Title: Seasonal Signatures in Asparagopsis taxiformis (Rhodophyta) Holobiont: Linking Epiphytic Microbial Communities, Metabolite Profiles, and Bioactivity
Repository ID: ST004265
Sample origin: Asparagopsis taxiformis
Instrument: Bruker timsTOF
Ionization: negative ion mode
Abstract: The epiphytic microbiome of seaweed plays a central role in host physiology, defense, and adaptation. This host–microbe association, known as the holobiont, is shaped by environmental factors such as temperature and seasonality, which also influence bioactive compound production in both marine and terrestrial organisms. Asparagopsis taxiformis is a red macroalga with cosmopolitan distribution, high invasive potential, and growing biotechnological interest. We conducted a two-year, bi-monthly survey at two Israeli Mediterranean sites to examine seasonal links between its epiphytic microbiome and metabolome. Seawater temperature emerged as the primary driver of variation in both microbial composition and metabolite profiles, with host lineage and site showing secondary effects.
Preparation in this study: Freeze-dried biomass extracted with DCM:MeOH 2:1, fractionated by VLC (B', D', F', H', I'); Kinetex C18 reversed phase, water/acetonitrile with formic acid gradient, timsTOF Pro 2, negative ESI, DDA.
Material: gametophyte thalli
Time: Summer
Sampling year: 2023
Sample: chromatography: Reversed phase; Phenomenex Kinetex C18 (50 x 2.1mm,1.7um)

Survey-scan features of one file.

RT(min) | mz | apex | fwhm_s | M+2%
9.36 | 590.338 | 1.4e3 | 16 | -
9.39 | 787.555 | 1.6e3 | 13 | -
9.42 | 599.543 | 2.4e3 | 16 | -
9.42 | 513.360 | 1.2e3 | 25 | -
9.48 | 717.472 | 2.5e3 | 57 | -
9.55 | 652.288 | 2.7e3 | 9 | -
9.55 | 488.257 | 2.1e3 | 9 | -
9.55 | 442.390 | 1.9e3 | 11 | -
9.55 | 638.272 | 1.7e3 | 7 | -
9.55 | 428.375 | 1.6e3 | 9 | -
9.58 | 411.170 | 2.3e3 | 150 | -
9.61 | 297.279 | 2.5e3 | 11 | -
9.67 | 653.427 | 2.0e3 | 24 | -
9.70 | 705.472 | 1.6e3 | 8 | -
9.76 | 572.481 | 2.2e3 | 23 | -
9.76 | 799.557 | 1.7e3 | 13 | -
9.76 | 445.405 | 1.5e3 | 15 | -
9.76 | 196.901 | 1.4e3 | 9 | -
9.79 | 435.297 | 1.7e3 | 54 | -
9.83 | 536.294 | 2.7e3 | 17 | -
9.83 | 439.416 | 2.4e3 | 13 | -
9.83 | 628.462 | 2.3e3 | 8 | -
9.83 | 560.278 | 1.8e3 | 15 | -
9.83 | 696.615 | 1.5e3 | 36 | -
9.83 | 582.547 | 1.4e3 | 19 | -
9.83 | 620.296 | 1.3e3 | 8 | -
9.83 | 681.550 | 1.1e3 | 8 | -
9.86 | 448.244 | 2.2e3 | 9 | -
9.86 | 424.424 | 2.0e3 | 69 | -
9.86 | 515.281 | 1.4e3 | 13 | -
9.98 | 466.342 | 2.4e3 | 7 | -
10.01 | 720.321 | 2.8e3 | 45 | -
10.08 | 925.565 | 2.7e3 | 9 | -
10.08 | 555.267 | 2.4e3 | 116 | -
10.08 | 889.588 | 1.9e3 | 7 | -
10.08 | 591.461 | 1.2e3 | 17 | -
10.11 | 453.395 | 1.9e3 | 7 | -
10.11 | 421.281 | 1.5e3 | 113 | -
10.14 | 538.448 | 2.9e3 | 11 | -
10.14 | 814.575 | 1.3e3 | 11 | -
10.20 | 707.487 | 2.8e3 | 8 | -
10.20 | 734.309 | 2.6e3 | 9 | -
10.20 | 623.488 | 1.9e3 | 21 | -
10.23 | 456.273 | 2.9e3 | 8 | -
10.23 | 688.381 | 1.8e3 | 17 | -
10.23 | 680.375 | 1.6e3 | 15 | -
10.23 | 514.895 | 1.4e3 | 9 | -
10.23 | 562.453 | 1.3e3 | 9 | -
10.26 | 603.466 | 2.5e3 | 13 | -
10.29 | 393.374 | 2.1e3 | 17 | -
10.29 | 853.488 | 2.0e3 | 26 | -
10.33 | 450.872 | 2.4e3 | 22 | -
10.33 | 851.492 | 2.3e3 | 30 | -
10.33 | 733.504 | 2.1e3 | 15 | -
10.33 | 706.390 | 1.3e3 | 17 | -
10.36 | 509.458 | 2.5e3 | 13 | -
10.36 | 367.262 | 1.7e3 | 24 | -
10.36 | 677.506 | 1.7e3 | 21 | -
10.39 | 678.278 | 2.9e3 | 17 | -
10.39 | 556.269 | 1.2e3 | 7 | -
10.42 | 701.543 | 2.6e3 | 19 | -
10.42 | 443.846 | 1.8e3 | 7 | -
10.42 | 819.312 | 1.7e3 | 11 | -
10.42 | 536.295 | 1.3e3 | 11 | -
10.45 | 809.542 | 1.9e3 | 24 | -
10.45 | 765.528 | 1.7e3 | 18 | -
10.48 | 775.557 | 2.5e3 | 20 | -
10.48 | 236.917 | 2.0e3 | 65 | -
10.48 | 421.149 | 1.7e3 | 77 | -
10.51 | 451.452 | 2.8e3 | 67 | -
10.51 | 836.561 | 1.5e3 | 18 | -
10.51 | 699.516 | 1.3e3 | 11 | -
10.51 | 297.244 | 1.3e3 | 18 | -
10.51 | 526.313 | 1.2e3 | 13 | -
10.54 | 662.329 | 2.6e3 | 13 | -
10.54 | 961.608 | 2.2e3 | 9 | -
10.54 | 951.582 | 1.9e3 | 11 | -
10.54 | 264.820 | 1.5e3 | 34 | -
10.54 | 735.484 | 1.5e3 | 9 | -
10.60 | 833.677 | 2.6e3 | 91 | -
10.60 | 144.965 | 2.1e3 | 169 | -
10.60 | 653.536 | 1.6e3 | 13 | -
10.60 | 749.538 | 1.5e3 | 7 | -
10.60 | 287.223 | 1.4e3 | 69 | -
10.60 | 649.308 | 1.3e3 | 17 | -
10.60 | 694.391 | 1.1e3 | 15 | -
10.63 | 695.475 | 1.7e3 | 20 | -
10.63 | 751.539 | 1.6e3 | 35 | -
10.63 | 817.479 | 1.5e3 | 7 | -
10.63 | 815.478 | 1.5e3 | 7 | -
10.63 | 294.179 | 1.4e3 | 17 | -
10.67 | 750.305 | 2.0e3 | 13 | -
10.67 | 196.843 | 2.0e3 | 55 | -
10.67 | 549.423 | 1.6e3 | 54 | -
10.67 | 673.296 | 1.4e3 | 26 | -
10.70 | 726.260 | 2.6e3 | 8 | -
10.70 | 831.493 | 2.0e3 | 8 | -
10.70 | 665.489 | 1.8e3 | 87 | -
10.70 | 597.429 | 1.7e3 | 19 | -
10.70 | 581.528 | 1.4e3 | 11 | -
10.70 | 277.182 | 1.3e3 | 35 | -
10.70 | 523.337 | 1.2e3 | 11 | -
10.73 | 761.498 | 2.1e3 | 9 | -
10.73 | 864.522 | 2.0e3 | 50 | -
10.73 | 732.331 | 1.8e3 | 22 | -
10.73 | 311.296 | 1.6e3 | 9 | -
10.73 | 614.358 | 1.6e3 | 30 | -
10.76 | 363.185 | 2.8e3 | 93 | -
10.76 | 515.282 | 2.8e3 | 76 | -
10.76 | 746.346 | 2.8e3 | 24 | -
10.76 | 555.310 | 1.5e3 | 44 | -
10.76 | 580.531 | 1.4e3 | 9 | -
10.76 | 487.365 | 1.3e3 | 28 | -
10.76 | 749.457 | 1.2e3 | 9 | -
10.79 | 804.500 | 2.4e3 | 48 | -
10.79 | 174.077 | 1.7e3 | 44 | -
10.79 | 514.361 | 1.7e3 | 31 | -
10.79 | 517.281 | 1.6e3 | 17 | -
10.79 | 553.311 | 1.3e3 | 24 | -
10.82 | 815.545 | 2.2e3 | 35 | -
10.82 | 425.185 | 2.2e3 | 50 | -
10.82 | 477.387 | 2.1e3 | 67 | -
10.82 | 121.030 | 1.8e3 | 39 | -
10.82 | 732.592 | 1.7e3 | 21 | -
10.82 | 435.297 | 1.7e3 | 28 | -
10.82 | 705.474 | 1.6e3 | 20 | -
10.82 | 528.450 | 1.6e3 | 25 | -
10.82 | 171.103 | 1.6e3 | 43 | -
10.82 | 713.430 | 1.3e3 | 11 | -
10.82 | 671.298 | 1.3e3 | 29 | -
10.85 | 669.604 | 2.5e3 | 34 | -
10.85 | 719.672 | 2.5e3 | 11 | -
10.85 | 719.842 | 2.1e3 | 15 | -
10.85 | 719.794 | 2.1e3 | 9 | -
10.85 | 718.795 | 2.1e3 | 11 | -
10.85 | 718.763 | 2.1e3 | 13 | -
10.85 | 840.477 | 1.9e3 | 41 | -
10.85 | 847.639 | 1.4e3 | 17 | -
10.85 | 744.628 | 1.4e3 | 19 | -
10.88 | 728.640 | 2.9e3 | 27 | -
10.88 | 738.472 | 2.8e3 | 51 | -
10.88 | 719.647 | 2.7e3 | 13 | -
10.88 | 742.656 | 2.6e3 | 31 | -
10.88 | 779.571 | 2.5e3 | 38 | -
10.88 | 718.994 | 2.5e3 | 15 | -
10.88 | 718.960 | 2.5e3 | 15 | -
10.88 | 320.998 | 2.4e3 | 9 | -
10.88 | 718.690 | 2.4e3 | 8 | -
10.88 | 755.527 | 2.3e3 | 52 | 64
10.88 | 719.203 | 2.3e3 | 11 | -
10.88 | 826.576 | 2.3e3 | 33 | -
10.88 | 718.859 | 2.2e3 | 13 | -
10.88 | 708.651 | 2.2e3 | 31 | -
10.88 | 718.836 | 2.2e3 | 11 | -
10.88 | 455.271 | 2.0e3 | 46 | -
10.88 | 799.557 | 1.9e3 | 80 | -
10.88 | 618.282 | 1.9e3 | 9 | -
10.88 | 657.335 | 1.8e3 | 35 | -
10.88 | 569.283 | 1.7e3 | 34 | -
10.88 | 129.056 | 1.7e3 | 28 | -
10.88 | 720.187 | 1.7e3 | 7 | -
10.88 | 605.478 | 1.7e3 | 22 | -
10.88 | 625.399 | 1.7e3 | 36 | -
10.88 | 691.520 | 1.6e3 | 65 | -
10.88 | 720.161 | 1.6e3 | 7 | -
10.88 | 719.442 | 1.5e3 | 11 | -
10.88 | 850.506 | 1.5e3 | 50 | -
10.88 | 692.578 | 1.5e3 | 33 | -
10.88 | 705.514 | 1.4e3 | 9 | -
10.88 | 171.139 | 1.3e3 | 17 | -
10.88 | 236.106 | 1.2e3 | 31 | -
10.92 | 765.556 | 2.6e3 | 27 | -
10.92 | 457.862 | 2.6e3 | 11 | -
10.92 | 418.343 | 2.4e3 | 76 | -
10.92 | 383.175 | 2.4e3 | 90 | -
10.92 | 719.077 | 2.4e3 | 11 | -
10.92 | 311.118 | 2.3e3 | 91 | -
10.92 | 727.538 | 2.3e3 | 9 | -
10.92 | 719.048 | 2.3e3 | 9 | -
10.92 | 723.501 | 2.3e3 | 47 | -
10.92 | 773.633 | 2.2e3 | 66 | -
10.92 | 647.306 | 2.2e3 | 39 | -
10.92 | 719.724 | 2.1e3 | 15 | -
10.92 | 487.268 | 2.0e3 | 60 | -
10.92 | 531.373 | 1.8e3 | 58 | -
10.92 | 720.402 | 1.7e3 | 17 | -
10.92 | 766.487 | 1.7e3 | 33 | -
10.92 | 841.597 | 1.6e3 | 15 | -
10.92 | 601.355 | 1.6e3 | 32 | -
10.92 | 852.520 | 1.5e3 | 26 | -
10.92 | 866.536 | 1.5e3 | 31 | -
10.92 | 671.350 | 1.5e3 | 20 | -
10.92 | 718.481 | 1.4e3 | 7 | -
10.92 | 124.991 | 1.3e3 | 24 | -
10.95 | 443.142 | 2.6e3 | 66 | -
10.95 | 481.303 | 2.4e3 | 116 | -
10.95 | 446.242 | 2.3e3 | 60 | -
10.95 | 717.574 | 2.2e3 | 42 | -
10.95 | 343.268 | 2.0e3 | 106 | -
10.95 | 502.419 | 1.9e3 | 55 | -
10.95 | 700.609 | 1.6e3 | 21 | -
10.95 | 725.455 | 1.6e3 | 45 | -
10.95 | 295.264 | 1.5e3 | 18 | -
10.95 | 864.593 | 1.4e3 | 17 | -
10.98 | 237.099 | 2.6e3 | 85 | -
10.98 | 466.033 | 2.5e3 | 8 | -
10.98 | 284.261 | 2.1e3 | 32 | -
10.98 | 644.575 | 2.0e3 | 50 | -
10.98 | 731.436 | 1.8e3 | 59 | -
10.98 | 480.307 | 1.6e3 | 28 | -
11.01 | 735.526 | 2.4e3 | 68 | -
11.01 | 893.471 | 2.1e3 | 15 | -
11.01 | 614.357 | 1.9e3 | 21 | -
11.01 | 123.902 | 1.8e3 | 47 | -
11.04 | 724.456 | 2.5e3 | 93 | -
11.04 | 523.393 | 2.2e3 | 113 | -
11.04 | 585.360 | 2.1e3 | 79 | -
11.04 | 509.457 | 1.8e3 | 12 | -
11.04 | 433.263 | 1.8e3 | 46 | -
11.04 | 628.494 | 1.7e3 | 15 | -
11.04 | 774.636 | 1.6e3 | 31 | -
11.04 | 799.648 | 1.0e3 | 10 | -
11.07 | 759.617 | 2.9e3 | 75 | -
11.07 | 170.845 | 2.9e3 | 63 | -
11.07 | 654.604 | 2.5e3 | 28 | -
11.07 | 365.265 | 1.4e3 | 14 | -
11.07 | 606.448 | 1.3e3 | 24 | -
11.10 | 174.841 | 2.8e3 | 60 | -
11.10 | 709.494 | 2.4e3 | 45 | -
11.10 | 127.001 | 2.1e3 | 73 | -
11.10 | 578.479 | 1.4e3 | 6 | -
11.10 | 669.530 | 1.3e3 | 11 | -
11.12 | 791.542 | 2.6e3 | 30 | -
11.12 | 365.219 | 2.5e3 | 60 | -
11.12 | 101.934 | 2.4e3 | 73 | -
11.12 | 598.542 | 2.4e3 | 25 | -
11.12 | 613.505 | 2.1e3 | 28 | -
11.12 | 199.171 | 1.7e3 | 76 | -
11.12 | 171.103 | 1.4e3 | 13 | -
11.12 | 592.434 | 1.3e3 | 16 | -
11.12 | 264.819 | 1.3e3 | 9 | -
11.12 | 287.223 | 1.1e3 | 10 | -
11.15 | 115.921 | 2.9e3 | 64 | -
11.15 | 726.625 | 2.3e3 | 30 | -
11.15 | 320.998 | 2.1e3 | 11 | -
11.15 | 699.519 | 2.0e3 | 19 | -
11.15 | 760.620 | 1.9e3 | 60 | -
11.15 | 740.641 | 1.9e3 | 21 | -
11.15 | 706.391 | 1.6e3 | 12 | -
11.15 | 736.529 | 1.5e3 | 61 | -
11.15 | 294.179 | 1.5e3 | 11 | -
11.15 | 449.338 | 1.4e3 | 8 | -
11.17 | 302.988 | 2.1e3 | 9 | -
11.17 | 683.638 | 2.1e3 | 39 | -
11.17 | 553.483 | 1.8e3 | 8 | -
11.17 | 710.499 | 1.4e3 | 11 | -
11.20 | 681.623 | 2.1e3 | 21 | -
11.20 | 761.533 | 1.4e3 | 5 | -
11.22 | 817.566 | 2.4e3 | 11 | -
11.22 | 685.505 | 2.2e3 | 19 | -
11.22 | 959.495 | 1.4e3 | 11 | -
11.24 | 831.583 | 2.7e3 | 9 | -
11.24 | 379.358 | 1.8e3 | 8 | -
11.24 | 723.517 | 1.7e3 | 12 | -
11.24 | 692.376 | 1.6e3 | 9 | -
11.26 | 973.511 | 1.4e3 | 14 | -
11.31 | 708.405 | 1.3e3 | 11 | -
11.33 | 556.302 | 2.9e3 | 10 | -
11.33 | 391.021 | 2.7e3 | 10 | -
11.33 | 305.003 | 2.0e3 | 9 | -
11.35 | 666.303 | 1.7e3 | 9 | -
11.37 | 680.376 | 2.8e3 | 15 | -
11.37 | 513.489 | 2.5e3 | 14 | -
11.37 | 298.239 | 1.5e3 | 5 | -
11.37 | 789.570 | 1.3e3 | 25 | -
11.41 | 132.900 | 1.3e3 | 19 | -
11.41 | 411.171 | 1.2e3 | 4 | -
11.46 | 674.288 | 1.6e3 | 6 | -
11.48 | 720.295 | 2.3e3 | 7 | -
11.48 | 287.223 | 1.7e3 | 19 | -
11.51 | 973.566 | 2.6e3 | 10 | 52
11.51 | 937.589 | 2.4e3 | 9 | -
11.55 | 314.894 | 1.6e3 | 8 | -
11.55 | 598.541 | 1.3e3 | 13 | -
11.58 | 316.890 | 1.9e3 | 19 | -
11.60 | 234.921 | 1.9e3 | 13 | -
11.62 | 574.497 | 1.7e3 | 17 | -
11.65 | 376.856 | 2.9e3 | 18 | -
11.65 | 378.852 | 2.8e3 | 15 | -
11.65 | 239.912 | 2.2e3 | 18 | -
11.65 | 356.848 | 2.1e3 | 22 | -
11.67 | 216.854 | 2.2e3 | 41 | -
11.67 | 156.944 | 2.0e3 | 14 | -
11.67 | 174.954 | 1.7e3 | 15 | -
11.69 | 300.875 | 2.8e3 | 10 | -
11.69 | 100.968 | 2.8e3 | 19 | -
11.69 | 174.887 | 2.7e3 | 13 | -
11.69 | 201.893 | 2.2e3 | 11 | -
11.69 | 418.811 | 2.1e3 | 9 | -
11.69 | 380.848 | 1.9e3 | 10 | -
11.69 | 119.925 | 1.6e3 | 8 | -
11.69 | 160.935 | 1.5e3 | 13 | -
11.69 | 319.885 | 1.4e3 | 6 | -
11.69 | 384.836 | 1.3e3 | 7 | -
11.71 | 436.821 | 2.3e3 | 13 | -
11.71 | 137.892 | 2.1e3 | 16 | -
11.71 | 511.181 | 1.8e3 | 10 | -
11.71 | 256.847 | 1.3e3 | 5 | -
11.71 | 420.972 | 1.2e3 | 5 | -
11.75 | 132.900 | 2.8e3 | 15 | -
11.80 | 134.973 | 2.2e3 | 69 | -
11.80 | 196.869 | 1.2e3 | 12 | -
11.84 | 304.857 | 1.7e3 | 8 | -
11.89 | 180.926 | 2.3e3 | 23 | -
11.89 | 248.895 | 2.1e3 | 8 | -
11.91 | 288.888 | 1.6e3 | 13 | -
11.93 | 498.820 | 1.5e3 | 18 | -
11.93 | 564.792 | 1.3e3 | 9 | -
11.95 | 429.213 | 1.8e3 | 10 | -
11.97 | 458.828 | 2.5e3 | 22 | -
11.97 | 116.973 | 1.8e3 | 27 | -
12.03 | 234.873 | 1.8e3 | 11 | -
12.06 | 350.840 | 2.9e3 | 42 | -
12.06 | 192.912 | 2.4e3 | 50 | -
12.06 | 240.871 | 2.1e3 | 23 | -
12.06 | 237.872 | 1.6e3 | 13 | -
12.06 | 156.894 | 1.6e3 | 12 | -
12.08 | 162.894 | 2.1e3 | 20 | -
12.08 | 160.893 | 1.6e3 | 13 | -
12.10 | 540.820 | 2.1e3 | 44 | -
12.10 | 238.870 | 1.7e3 | 16 | -
12.12 | 474.849 | 1.7e3 | 32 | -
12.12 | 428.858 | 1.5e3 | 14 | -
12.12 | 328.889 | 1.3e3 | 11 | -
12.14 | 587.800 | 1.6e3 | 16 | -
12.16 | 401.871 | 2.9e3 | 29 | -
12.16 | 482.871 | 1.8e3 | 29 | -
12.16 | 746.746 | 1.2e3 | 4 | -
12.17 | 384.877 | 2.9e3 | 27 | -
12.17 | 640.782 | 2.4e3 | 29 | -
12.17 | 246.943 | 2.2e3 | 47 | -
12.17 | 620.785 | 2.0e3 | 20 | -
12.17 | 673.767 | 1.7e3 | 18 | -
12.17 | 652.790 | 1.6e3 | 16 | -
12.17 | 184.968 | 1.5e3 | 26 | -
12.17 | 726.749 | 1.4e3 | 6 | -
12.17 | 738.758 | 1.3e3 | 11 | -
12.17 | 381.875 | 1.3e3 | 16 | -
12.19 | 562.800 | 2.0e3 | 31 | -
12.19 | 685.776 | 2.0e3 | 19 | -
12.19 | 930.690 | 1.8e3 | 24 | -
12.19 | 355.874 | 1.8e3 | 21 | -
12.19 | 395.852 | 1.8e3 | 19 | -
12.19 | 428.838 | 1.7e3 | 26 | -
12.19 | 646.787 | 1.4e3 | 18 | -
12.21 | 665.780 | 2.9e3 | 22 | -
12.21 | 559.816 | 2.6e3 | 25 | -
12.21 | 373.886 | 1.8e3 | 26 | -
12.22 | 456.804 | 3.0e3 | 28 | -
12.22 | 628.771 | 2.0e3 | 31 | -
12.22 | 840.699 | 1.3e3 | 17 | -
12.24 | 416.900 | 2.9e3 | 32 | -
12.24 | 425.850 | 1.3e3 | 10 | -
12.24 | 470.842 | 1.2e3 | 7 | -
12.26 | 408.856 | 3.0e3 | 27 | -
12.26 | 580.813 | 2.1e3 | 35 | -
12.26 | 156.921 | 1.8e3 | 50 | -
12.26 | 142.996 | 1.3e3 | 15 | -
12.26 | 335.901 | 1.3e3 | 20 | -
12.26 | 596.786 | 1.2e3 | 14 | -
12.28 | 390.832 | 2.7e3 | 42 | -
12.28 | 310.936 | 2.6e3 | 68 | -
12.28 | 375.870 | 2.5e3 | 26 | -
12.29 | 310.878 | 2.9e3 | 57 | -
12.29 | 522.806 | 2.3e3 | 34 | -
12.29 | 496.797 | 1.6e3 | 32 | -
12.29 | 534.818 | 1.4e3 | 18 | -
12.31 | 564.792 | 1.6e3 | 14 | -
12.33 | 270.943 | 2.4e3 | 130 | -
12.33 | 670.757 | 1.2e3 | 16 | -
12.34 | 178.963 | 1.3e3 | 5 | -
12.38 | 204.971 | 2.2e3 | 64 | -
12.38 | 166.958 | 1.8e3 | 43 | -
12.40 | 328.888 | 2.0e3 | 15 | -
12.41 | 330.880 | 1.5e3 | 24 | -
12.41 | 470.838 | 1.5e3 | 25 | -
12.43 | 500.818 | 1.5e3 | 9 | -
12.45 | 556.800 | 1.4e3 | 49 | -
12.45 | 344.878 | 1.2e3 | 7 | -
12.46 | 348.888 | 1.3e3 | 6 | -
12.48 | 370.874 | 2.6e3 | 47 | -
12.48 | 364.876 | 1.8e3 | 38 | -
12.48 | 450.839 | 1.4e3 | 10 | -
12.50 | 476.838 | 1.6e3 | 25 | -
12.52 | 436.844 | 1.9e3 | 40 | -
12.55 | 264.909 | 2.3e3 | 62 | -
12.55 | 304.902 | 1.7e3 | 20 | -
12.58 | 224.916 | 2.0e3 | 54 | -
12.62 | 255.233 | 1.8e3 | 87 | -
13.00 | 246.930 | 1.3e3 | 17 | -
